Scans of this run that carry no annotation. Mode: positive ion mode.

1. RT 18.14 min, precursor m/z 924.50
**above 30% of base peak** 544.3347 / 560.3122 / 561.3134
**10-30%** 502.3263 / 504.3420 / 518.2986 / 520.3185 / 521.3320 / 522.3574 / 545.3409 / 562.3116 / 905.5394 / 916.5251
**below 10%** 480.3425 / 501.2410 / 519.3080 / 563.3130 / 918.0040

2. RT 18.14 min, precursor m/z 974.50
**above 30% of base peak** 518.3073 / 544.3441 / 560.3157 / 561.3155
**10-30%** 502.3300 / 504.3461 / 520.3160 / 522.3605 / 545.3464 / 562.3187
**below 10%** 480.3477 / 521.3239 / 951.5670 / 954.5542 / 959.6810 / 961.7085 / 962.6931 / 972.6500

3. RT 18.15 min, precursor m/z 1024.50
**above 30% of base peak** 522.3593 / 544.3396 / 560.3154 / 561.3185 / 1001.6989 / 1002.6895 / 1003.7150
**10-30%** 518.3059 / 520.3192 / 523.3588 / 545.3464 / 562.3175 / 1004.7108
**below 10%** 519.3102 / 1000.6684 / 1002.5983 / 1005.7203 / 1017.6915

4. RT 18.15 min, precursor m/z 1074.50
**above 30% of base peak** 544.3365 / 560.3167 / 561.3186 / 1065.7026 / 1066.6907
**10-30%** 518.3028 / 520.3199 / 1067.6837
**below 10%** 522.3619 / 545.3414 / 562.3192 / 563.3155 / 1057.4946 / 1058.5619 / 1058.7263 / 1062.6567 / 1068.7222 / 1071.7717

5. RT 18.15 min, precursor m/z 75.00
**above 30% of base peak** 59.0483
**10-30%** 53.0021 / 69.0438
**below 10%** 53.0383 / 54.0064 / 55.0495 / 58.0651 / 60.0468 / 60.0768 / 61.0306 / 62.0193 / 67.0555 / 70.0636 / 72.0771

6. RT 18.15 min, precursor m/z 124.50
**above 30% of base peak** 58.0655 / 59.0499 / 118.0858
**10-30%** 59.0739 / 65.0402 / 73.0636 / 91.0547 / 114.0914 / 119.0861 / 121.0301
**below 10%** 61.0323 / 72.0806 / 77.0402 / 79.0536 / 93.0567 / 107.0702 / 115.0575 / 120.0911

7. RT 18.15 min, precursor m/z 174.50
**above 30% of base peak** 135.0434 / 149.0237 / 158.0963 / 158.1538
**10-30%** 89.0607 / 102.0924 / 107.0493 / 121.0293 / 127.0562 / 128.0590 / 133.0639 / 135.0961 / 155.1085 / 159.0700 / 159.1571 / 162.1137 / 163.1262 / 170.0963

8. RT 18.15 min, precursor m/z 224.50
**above 30% of base peak** 57.0706 / 93.0710 / 149.0250 / 159.0683 / 161.0991 / 188.1069 / 204.1398 / 205.1609 / 217.1120
**10-30%** 55.0549 / 67.0546 / 77.0394 / 91.0550 / 131.0852 / 135.1174 / 203.1443 / 219.1734 / 220.1837

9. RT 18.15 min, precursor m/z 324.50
**above 30% of base peak** 106.0856 / 147.0806 / 304.3033 / 316.2850
**10-30%** 88.0734 / 91.0535 / 112.8949 / 119.0835 / 255.2348 / 256.2392 / 267.1739 / 295.2318 / 305.2991 / 314.3421 / 317.1163 / 317.2910 / 318.2828 / 320.2955

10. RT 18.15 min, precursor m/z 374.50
**above 30% of base peak** 147.0805 / 149.0228 / 219.1023 / 354.2408 / 358.2996 / 363.3018 / 371.1095
**10-30%** 109.1002 / 119.0491 / 129.0551 / 133.0916 / 167.0382 / 354.3371 / 355.2566 / 360.2673 / 365.1572 / 367.2845 / 371.3093

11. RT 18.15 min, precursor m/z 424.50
**above 30% of base peak** 319.2829 / 395.2929 / 396.2950 / 413.3030
**10-30%** 151.0984 / 177.1270 / 266.2854 / 336.3101 / 357.2422 / 367.2957 / 377.2818 / 401.3052 / 409.2956 / 410.3027 / 411.3147 / 412.3398 / 414.3135 / 419.3146

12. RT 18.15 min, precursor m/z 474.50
**above 30% of base peak** 104.1074 / 125.0009 / 181.0282 / 184.0748 / 240.1018 / 363.3125 / 447.3513
**10-30%** 86.0972 / 166.0633 / 339.2916 / 380.3374 / 401.2710 / 429.3388 / 437.3246
**below 10%** 185.0788 / 341.0228 / 455.3362 / 462.3186

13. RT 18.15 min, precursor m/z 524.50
**above 30% of base peak** 184.0727 / 504.3457 / 522.3540
**10-30%** 104.1065 / 185.0757 / 485.2645 / 505.3481 / 518.3040 / 520.3166 / 521.3267
**below 10%** 86.0971 / 125.0001 / 339.2905 / 445.2738 / 486.2687 / 502.3286 / 510.3590 / 519.3056

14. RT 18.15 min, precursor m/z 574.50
**above 30% of base peak** 501.2363 / 560.3078 / 561.3134 / 562.3110
**10-30%** 104.1060 / 502.2406 / 563.3149
**below 10%** 86.0958 / 105.1086 / 184.0723 / 227.1984 / 503.2371 / 522.3545 / 523.3588 / 559.2904 / 564.3207

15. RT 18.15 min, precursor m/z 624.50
**above 30% of base peak** 544.3399 / 560.3161 / 561.3145 / 610.1895 / 616.4586
**10-30%** 227.2021 / 355.0722 / 501.2391 / 562.3163 / 599.4387 / 600.4332 / 611.1935 / 612.1865 / 616.1784 / 617.4670 / 618.2752 / 621.3565 / 622.3616

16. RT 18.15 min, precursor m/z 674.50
**above 30% of base peak** 184.0756 / 560.3118 / 660.4900 / 661.4941 / 665.3928 / 666.3922
**10-30%** 227.2026 / 429.0918 / 518.3019 / 561.3208 / 616.1857 / 643.4739 / 655.3131 / 660.4175 / 662.5051 / 663.4275 / 667.3881 / 671.4521

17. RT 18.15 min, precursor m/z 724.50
**above 30% of base peak** 184.0749 / 560.3120 / 704.5083 / 709.4152 / 710.4255
**10-30%** 227.2034 / 501.2434 / 518.3097 / 520.3134 / 561.3177 / 562.3206 / 705.5245 / 706.5336 / 710.1783 / 711.4135 / 715.5024 / 716.4922 / 717.5570

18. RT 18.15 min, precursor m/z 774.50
**above 30% of base peak** 184.0729 / 758.5659 / 759.5729 / 760.5771
**10-30%** 560.3132 / 753.4374 / 761.5759
**below 10%** 185.0758 / 561.3194 / 738.4460 / 754.4408 / 755.4414 / 758.2100 / 759.2326 / 766.5723 / 768.5802 / 770.5115 / 771.5174

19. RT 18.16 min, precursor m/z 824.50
**above 30% of base peak** 560.3108 / 808.5784 / 810.6007 / 820.5286 / 821.5417 / 822.5421
**10-30%** 184.0714 / 518.2961 / 520.3123 / 544.3424 / 561.3122 / 562.3129 / 803.5561 / 804.5545 / 806.5688 / 809.5981 / 811.6028 / 813.4717

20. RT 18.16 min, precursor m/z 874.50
**above 30% of base peak** 544.3298 / 560.3082 / 561.3112
**10-30%** 518.2979 / 520.3032 / 562.3107
**below 10%** 501.2365 / 545.3370 / 627.5219 / 797.5377 / 854.5090 / 856.5272 / 860.4944 / 861.4413 / 864.5918 / 865.5615 / 869.5219 / 870.5347

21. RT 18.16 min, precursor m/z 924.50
**above 30% of base peak** 518.3023 / 544.3398 / 560.3122 / 561.3180
**10-30%** 502.3264 / 520.3167 / 522.3417 / 545.3388 / 562.3148 / 905.5276 / 906.5566 / 916.0099 / 921.9973
**below 10%** 475.1502 / 519.3022 / 521.3226 / 908.5694 / 920.0246

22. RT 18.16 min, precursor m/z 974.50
**above 30% of base peak** 518.3020 / 544.3396 / 560.3151
**10-30%** 480.3389 / 502.3271 / 504.3449 / 520.3176 / 522.3522 / 545.3413 / 561.3184 / 562.3130 / 961.6716
**below 10%** 501.2425 / 503.3387 / 519.3057 / 521.3175 / 523.3582 / 972.6261

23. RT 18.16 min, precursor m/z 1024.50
**above 30% of base peak** 522.3561 / 544.3372 / 560.3112 / 561.3140 / 1001.6885 / 1002.6896 / 1003.6996
**10-30%** 518.2944 / 520.3171 / 523.3542 / 545.3376 / 562.3099 / 1002.5708 / 1004.7012 / 1005.7244
**below 10%** 519.3030 / 546.3420 / 1022.6419

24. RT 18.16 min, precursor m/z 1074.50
**above 30% of base peak** 544.3323 / 560.3091 / 561.3131 / 1065.6792 / 1066.7014
**10-30%** 518.3022 / 520.3112 / 545.3442 / 562.3141 / 1067.6873
**below 10%** 501.2332 / 504.3351 / 522.3522 / 1053.7208 / 1054.7010 / 1060.6672 / 1068.6682 / 1069.6672

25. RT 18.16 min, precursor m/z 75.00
**above 30% of base peak** 59.0501
**10-30%** 53.0027 / 61.0295 / 69.0448
**below 10%** 53.0395 / 56.0485 / 58.0651 / 60.0471 / 60.0817 / 65.0401 / 70.0620

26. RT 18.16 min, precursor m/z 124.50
**above 30% of base peak** 58.0655 / 118.0862
**10-30%** 59.0491 / 59.0717 / 65.0383 / 73.0643 / 119.0869 / 121.0332 / 122.0942
**below 10%** 53.0392 / 70.0654 / 72.0806 / 77.0394 / 79.0538 / 91.0550 / 92.0503 / 109.0710 / 122.0551

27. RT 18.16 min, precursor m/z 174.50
**above 30% of base peak** 135.0447 / 149.0240 / 158.1552
**10-30%** 57.0696 / 65.0385 / 73.0660 / 91.0546 / 102.0916 / 105.0686 / 107.0494 / 117.0600 / 127.0450 / 135.1002 / 151.1123 / 162.1146 / 163.0386 / 169.0716 / 170.0953

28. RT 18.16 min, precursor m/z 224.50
**above 30% of base peak** 149.0225 / 159.0646 / 204.1371 / 205.1574 / 220.1816
**10-30%** 77.0380 / 93.0687 / 133.0964 / 147.1192 / 165.0533 / 179.1089 / 188.1064 / 206.1642 / 207.1642 / 217.1054 / 219.1721 / 222.1122 / 222.1648

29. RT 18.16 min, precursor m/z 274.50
**above 30% of base peak** 149.0226
**10-30%** 150.0244 / 256.2981
**below 10%** 57.0694 / 105.0680 / 121.0279 / 133.0988 / 161.0950 / 191.0847 / 201.0480 / 205.0840 / 249.1796 / 253.2145 / 254.2192 / 257.3029 / 270.2808 / 270.3154 / 271.2233

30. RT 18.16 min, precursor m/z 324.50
**above 30% of base peak** 106.0849 / 147.0811 / 304.2995 / 316.2826
**10-30%** 88.0759 / 91.0549 / 112.8932 / 119.0862 / 199.1689 / 212.2407 / 221.1551 / 255.2328 / 291.2421 / 298.2786 / 305.3025 / 309.1909 / 317.2911 / 318.2679

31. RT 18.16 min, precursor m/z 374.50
**above 30% of base peak** 133.0924 / 147.0752 / 149.0254 / 219.1045 / 354.2484 / 354.3350 / 355.0728 / 355.2371 / 359.2625 / 363.3133 / 364.2975 / 365.1927 / 365.2912 / 371.1060 / 371.2420
**10-30%** 119.0485 / 335.2831 / 361.1923

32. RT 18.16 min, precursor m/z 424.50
**above 30% of base peak** 319.2838 / 395.2934 / 396.2953 / 401.3150 / 410.3007 / 412.3448 / 413.3070
**10-30%** 266.2829 / 297.2234 / 322.3082 / 357.2399 / 367.2999 / 377.2856 / 391.2827 / 411.3160 / 414.3072 / 419.3146 / 420.2925

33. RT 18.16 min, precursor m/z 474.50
**above 30% of base peak** 104.1072 / 125.0011 / 181.0276 / 184.0746 / 240.1017 / 363.3126 / 401.2702 / 447.3500
**10-30%** 86.0968 / 166.0636 / 293.2490 / 339.2922 / 341.0204 / 364.3172 / 429.3382 / 437.3286 / 445.1161 / 462.3042

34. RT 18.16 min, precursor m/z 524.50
**above 30% of base peak** 184.0723 / 504.3439 / 522.3533
**10-30%** 104.1067 / 185.0760 / 485.2647 / 505.3475 / 510.3575 / 518.2991 / 520.3151 / 521.3259
**below 10%** 124.9996 / 258.1109 / 339.2903 / 445.2703 / 502.3270 / 519.1735 / 519.3038

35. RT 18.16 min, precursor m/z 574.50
**above 30% of base peak** 501.2358 / 560.3082 / 561.3124 / 562.3112
**10-30%** 104.1059 / 502.2418 / 563.3160
**below 10%** 86.0961 / 184.0719 / 227.1996 / 503.2368 / 504.2326 / 520.3120 / 522.3521 / 523.3498 / 559.2859 / 564.3231 / 564.4364

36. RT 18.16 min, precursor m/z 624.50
**above 30% of base peak** 227.2004 / 355.0708 / 544.3361 / 560.3127 / 561.3098 / 610.1801 / 611.1809 / 612.1777 / 616.4602 / 617.4640 / 621.3610
**10-30%** 501.2353 / 600.4303 / 613.1848 / 615.4340 / 616.1810 / 617.1898 / 618.2699

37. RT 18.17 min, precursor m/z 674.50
**above 30% of base peak** 560.3159 / 660.4861 / 661.4968 / 665.3931 / 666.4012 / 671.4664
**10-30%** 184.0730 / 227.2013 / 429.0889 / 501.2346 / 518.3088 / 520.3154 / 561.3192 / 616.1814 / 643.4662 / 654.1240 / 662.4926 / 667.3887

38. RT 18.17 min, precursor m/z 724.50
**above 30% of base peak** 184.0746 / 560.3150 / 704.5177 / 709.4124 / 710.4186
**10-30%** 227.2031 / 501.2397 / 518.3053 / 522.3365 / 561.3200 / 562.3152 / 701.5636 / 705.3194 / 705.5193 / 708.1857 / 711.4180 / 715.4939
**below 10%** 712.1797

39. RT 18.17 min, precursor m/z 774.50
**above 30% of base peak** 184.0734 / 758.5695 / 759.5727 / 760.5738
**10-30%** 560.3065 / 753.4401 / 761.5911
**below 10%** 185.0746 / 544.3416 / 561.3128 / 737.4656 / 754.4424 / 755.4341 / 758.2269 / 760.2274 / 766.5840 / 768.5828 / 770.5063

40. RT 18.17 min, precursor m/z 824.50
**above 30% of base peak** 184.0718 / 518.2987 / 544.3343 / 560.3102 / 561.3135 / 808.5715 / 810.5928 / 820.5270 / 822.5370
**10-30%** 520.3104 / 804.5500 / 806.5587 / 807.5381 / 811.5139 / 811.6183 / 812.6086 / 814.5269 / 821.5297

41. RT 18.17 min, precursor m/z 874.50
**above 30% of base peak** 544.3371 / 560.3110 / 561.3131
**10-30%** 501.2397 / 518.2979 / 520.3079 / 522.3297 / 562.3075
**below 10%** 519.3017 / 521.3178 / 545.3320 / 563.3159 / 853.4473 / 855.4844 / 855.9393 / 860.0544 / 864.5480 / 871.5031

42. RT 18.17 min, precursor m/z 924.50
**above 30% of base peak** 560.3149 / 561.3181
**10-30%** 502.3333 / 518.3047 / 520.3119 / 522.3502 / 544.3314 / 545.3415 / 562.3127 / 902.0146 / 905.4887 / 905.5392 / 906.5239 / 907.5220 / 915.9904
**below 10%** 519.3049 / 908.2597 / 916.5217

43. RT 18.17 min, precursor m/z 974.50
**above 30% of base peak** 518.3024 / 522.3596 / 544.3387 / 560.3146 / 561.3163
**10-30%** 502.3301 / 504.3450 / 520.3228 / 545.3444 / 562.3205 / 972.6464
**below 10%** 480.3448 / 521.3256 / 523.3658 / 951.5673 / 952.5880 / 959.6955 / 961.6974

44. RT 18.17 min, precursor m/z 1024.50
**above 30% of base peak** 522.3508 / 544.3329 / 560.3107 / 561.3124 / 1001.6927
**10-30%** 518.2999 / 520.3141 / 545.3388 / 562.3106 / 1002.6919 / 1003.7021 / 1004.7068
**below 10%** 519.1772 / 523.3568 / 1002.5661 / 1006.6477 / 1015.6180 / 1022.6511

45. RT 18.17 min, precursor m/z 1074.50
**above 30% of base peak** 544.3381 / 560.3108
**10-30%** 518.3031 / 520.3204 / 561.3124 / 562.3159 / 1065.6746 / 1066.6776 / 1067.6951
**below 10%** 519.3043 / 545.3467 / 1054.8617 / 1055.6473 / 1059.6586 / 1064.6464 / 1067.8914 / 1069.6973 / 1071.6514

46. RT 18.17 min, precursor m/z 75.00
**above 30% of base peak** 59.0479
**10-30%** 61.0256 / 61.0392 / 69.0439
**below 10%** 51.0200 / 53.0017 / 53.0373 / 55.0539 / 58.0622 / 58.8736 / 60.0442 / 60.0779 / 70.0652 / 72.0773 / 73.0630

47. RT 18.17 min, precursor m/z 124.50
**above 30% of base peak** 58.0656 / 59.0498 / 118.0866
**10-30%** 59.0724 / 65.0391 / 72.0818 / 73.0647 / 91.0542 / 114.0918 / 119.0911 / 121.0285 / 122.0943
**below 10%** 55.0553 / 61.0313 / 77.0397 / 92.0507 / 106.0607 / 109.0746

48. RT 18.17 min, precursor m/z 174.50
**above 30% of base peak** 135.0445 / 149.0250 / 158.1539
**10-30%** 102.0929 / 105.0706 / 117.0527 / 133.0638 / 135.1032 / 150.0275 / 158.0977 / 159.0847 / 159.1586 / 161.0938 / 162.1169 / 163.0418 / 163.1221 / 165.0740 / 171.1518

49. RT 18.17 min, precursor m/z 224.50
**above 30% of base peak** 149.0229 / 159.0664 / 204.1390 / 205.1569
**10-30%** 57.0701 / 77.0386 / 91.0536 / 93.0680 / 129.0711 / 133.1031 / 165.0541 / 173.0822 / 188.1067 / 206.1644 / 217.1053 / 219.1714 / 220.1852 / 222.1115

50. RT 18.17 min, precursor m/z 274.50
**above 30% of base peak** 149.0230
**10-30%** 150.0261 / 256.3009
**below 10%** 57.0687 / 121.0274 / 149.1261 / 191.0858 / 201.0476 / 205.0852 / 253.2187 / 257.3017 / 269.2506 / 270.2845 / 270.3156

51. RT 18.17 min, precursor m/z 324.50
**above 30% of base peak** 106.0862 / 147.0803 / 304.2981 / 316.2844
**10-30%** 88.0756 / 91.0529 / 98.9832 / 148.0819 / 212.2452 / 221.1501 / 255.2309 / 301.1392 / 303.2345 / 305.2985 / 307.2341 / 312.3246 / 314.3443 / 317.2876

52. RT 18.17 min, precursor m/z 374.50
**above 30% of base peak** 119.0494 / 147.0778 / 149.0245 / 219.1046 / 354.2422 / 354.3451 / 355.1245 / 355.2580 / 363.3172 / 365.2952 / 371.1093
**10-30%** 112.8954 / 303.2322 / 333.2375 / 336.3322 / 345.2568 / 359.2104 / 369.1783

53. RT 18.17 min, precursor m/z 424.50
**above 30% of base peak** 319.2855 / 395.2975 / 410.3051 / 411.3271 / 412.3392 / 413.3088
**10-30%** 177.1243 / 185.1215 / 266.2838 / 357.2436 / 367.2950 / 377.2885 / 391.2953 / 396.2979 / 401.3444 / 408.2916 / 417.2697 / 420.3030

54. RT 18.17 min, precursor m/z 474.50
**above 30% of base peak** 104.1058 / 124.9992 / 181.0264 / 184.0736 / 240.1001 / 363.3113 / 401.2699 / 447.3497
**10-30%** 86.0953 / 166.0621 / 185.0761 / 293.2489 / 339.2904 / 341.0178 / 380.3410 / 429.3390 / 437.3291 / 455.3380

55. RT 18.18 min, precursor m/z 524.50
**above 30% of base peak** 184.0737 / 504.3482 / 522.3563
**10-30%** 104.1064 / 185.0775 / 485.2679 / 505.3514 / 510.3572 / 518.3030 / 520.3176
**below 10%** 86.0967 / 125.0012 / 258.1110 / 339.2920 / 445.2751 / 519.1822 / 519.3049 / 521.3287

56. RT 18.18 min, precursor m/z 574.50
**above 30% of base peak** 501.2422 / 560.3127 / 561.3166
**10-30%** 104.1063 / 502.2429 / 522.3561 / 562.3163
**below 10%** 184.0721 / 227.2001 / 503.2403 / 523.3598 / 539.3801 / 559.2912 / 563.3173 / 564.4429 / 572.4339

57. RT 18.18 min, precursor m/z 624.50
**above 30% of base peak** 355.0699 / 544.3389 / 560.3145 / 561.3210 / 610.1837 / 611.1821 / 616.4656 / 621.3609
**10-30%** 227.2002 / 356.0697 / 485.2657 / 501.2336 / 599.4413 / 612.1833 / 616.1761 / 617.4657 / 620.2726 / 622.3666

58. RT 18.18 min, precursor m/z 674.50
**above 30% of base peak** 560.3110 / 660.4890 / 665.3797 / 666.3986 / 671.4552
**10-30%** 184.0736 / 227.2012 / 341.0189 / 429.0888 / 518.3058 / 520.3170 / 544.3331 / 616.1684 / 655.4078 / 659.3950 / 661.4878 / 667.4020 / 670.3845

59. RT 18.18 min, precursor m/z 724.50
**above 30% of base peak** 184.0724 / 560.3098 / 704.5174 / 709.4089 / 710.4157
**10-30%** 227.2007 / 501.2399 / 518.3013 / 520.3077 / 561.3167 / 701.5713 / 705.5325 / 706.3508 / 711.4059 / 715.4887 / 717.5410 / 721.4306 / 722.4746

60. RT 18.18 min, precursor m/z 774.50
**above 30% of base peak** 184.0742 / 758.5711 / 759.5734 / 760.5809
**10-30%** 560.3126 / 753.4430 / 754.4480
**below 10%** 518.2955 / 520.3191 / 544.3340 / 561.3126 / 755.4357 / 758.2173 / 759.2190 / 761.5751 / 762.5967 / 769.4807 / 772.5247

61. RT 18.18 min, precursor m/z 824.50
**above 30% of base peak** 544.3375 / 560.3130 / 810.6021 / 820.5541 / 821.5589 / 822.5414
**10-30%** 184.0739 / 504.3478 / 518.3034 / 520.3118 / 545.3504 / 561.3198 / 562.3152 / 800.5724 / 804.5586 / 806.5803 / 808.5907 / 811.6041

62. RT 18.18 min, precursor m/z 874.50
**above 30% of base peak** 560.3121
**10-30%** 518.2991 / 520.3144 / 544.3338 / 561.3163 / 562.3068
**below 10%** 501.2303 / 519.3046 / 545.3442 / 852.5429 / 856.5293 / 858.5253 / 860.0205 / 861.4612 / 862.4833 / 864.5881 / 866.4597 / 867.5642

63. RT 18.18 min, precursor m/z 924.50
**above 30% of base peak** 544.3358 / 560.3121 / 905.5186
**10-30%** 502.3253 / 504.3442 / 518.3015 / 520.3201 / 522.3570 / 545.3385 / 561.3126 / 562.3107 / 906.5045 / 906.5445 / 907.5221 / 909.4809 / 915.9933
**below 10%** 910.5261 / 920.0008

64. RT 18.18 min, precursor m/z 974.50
**above 30% of base peak** 522.3577 / 544.3418 / 560.3134
**10-30%** 480.3442 / 502.3278 / 518.3018 / 520.3152 / 545.3417 / 561.3177 / 562.3134
**below 10%** 501.2402 / 504.3439 / 519.1797 / 519.3062 / 521.3200 / 523.3666 / 951.5624 / 972.6569

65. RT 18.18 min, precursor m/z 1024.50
**above 30% of base peak** 522.3516 / 544.3370 / 560.3129 / 561.3141 / 1001.6961 / 1003.7013
**10-30%** 518.2950 / 520.3092 / 545.3375 / 562.3117 / 1002.6961 / 1004.7144
**below 10%** 502.3316 / 523.3537 / 1000.6639 / 1002.5689 / 1003.5776 / 1015.6211

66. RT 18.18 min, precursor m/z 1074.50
**above 30% of base peak** 544.3430 / 560.3158 / 561.3196 / 1065.6898
**10-30%** 518.2995 / 520.3140 / 562.3190 / 1060.6696 / 1064.6195 / 1066.6990
**below 10%** 501.2434 / 545.3521 / 548.2963 / 1054.4293 / 1062.6427 / 1063.6128 / 1068.7045 / 1070.7249

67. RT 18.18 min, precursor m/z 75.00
**above 30% of base peak** 59.0497
**10-30%** 60.0483 / 61.0302 / 69.0448
**below 10%** 51.0248 / 53.0026 / 53.0398 / 54.0006 / 54.0310 / 55.0550 / 56.0552 / 57.0582 / 58.0636 / 60.0815 / 65.0400 / 70.0663 / 72.0795

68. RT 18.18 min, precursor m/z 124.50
**above 30% of base peak** 58.0645 / 118.0862 / 121.0297
**10-30%** 55.0549 / 59.0498 / 59.0721 / 65.0369 / 73.0641 / 91.0538 / 109.0778 / 119.0885 / 122.0939
**below 10%** 61.0299 / 72.0794 / 106.0666 / 109.0093 / 115.0545 / 117.0930

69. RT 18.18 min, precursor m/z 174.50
**above 30% of base peak** 135.0442 / 149.0216 / 152.1423 / 158.1524 / 165.0702
**10-30%** 89.0606 / 91.0549 / 105.0701 / 119.0800 / 133.0654 / 135.0936 / 144.0832 / 158.0961 / 162.1138 / 163.0376 / 163.1176 / 167.0996 / 171.1476

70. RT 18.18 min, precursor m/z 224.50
**above 30% of base peak** 149.0220 / 159.0661 / 204.1386 / 205.1562 / 219.1751
**10-30%** 57.0688 / 91.0538 / 93.0692 / 107.0862 / 140.9986 / 145.1000 / 155.0692 / 165.0555 / 188.1071 / 211.2004 / 214.0864 / 220.1799 / 222.1112

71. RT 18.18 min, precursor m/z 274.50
**above 30% of base peak** 149.0248
**10-30%** 150.0287 / 191.0857 / 256.3023
**below 10%** 57.0698 / 121.0295 / 201.0465 / 205.0878 / 253.2166 / 254.2175 / 257.3029 / 270.2826 / 270.3186 / 271.2372

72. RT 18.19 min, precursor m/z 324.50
**above 30% of base peak** 106.0869 / 147.0812 / 304.2996 / 316.2860
**10-30%** 88.0767 / 91.0559 / 112.8973 / 119.0863 / 133.0947 / 148.0868 / 221.1543 / 255.2361 / 305.3048 / 312.3302 / 314.3450 / 317.1174 / 317.2909 / 320.2984

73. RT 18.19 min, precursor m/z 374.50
**above 30% of base peak** 129.0546 / 147.0775 / 149.0225 / 219.1009 / 303.2336 / 327.2439 / 353.2164 / 354.2377 / 354.3425 / 355.0739 / 355.2443 / 356.2658 / 363.3195 / 365.2839 / 371.1084
**10-30%** 259.1974 / 359.2528 / 369.1602

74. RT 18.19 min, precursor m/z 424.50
**above 30% of base peak** 319.2818 / 395.2858 / 410.3007 / 412.3338 / 413.3025
**10-30%** 151.0986 / 185.1157 / 317.2444 / 357.2467 / 387.3232 / 391.2899 / 396.2975 / 401.3432 / 402.2912 / 409.2911 / 411.3145 / 414.2952 / 420.2883

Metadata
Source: Homo sapiens
Acquired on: TripleTOF 5600+
Method: SWATH positive mode
Clinical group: NASH without carcinoma
Material: serum
Dataset: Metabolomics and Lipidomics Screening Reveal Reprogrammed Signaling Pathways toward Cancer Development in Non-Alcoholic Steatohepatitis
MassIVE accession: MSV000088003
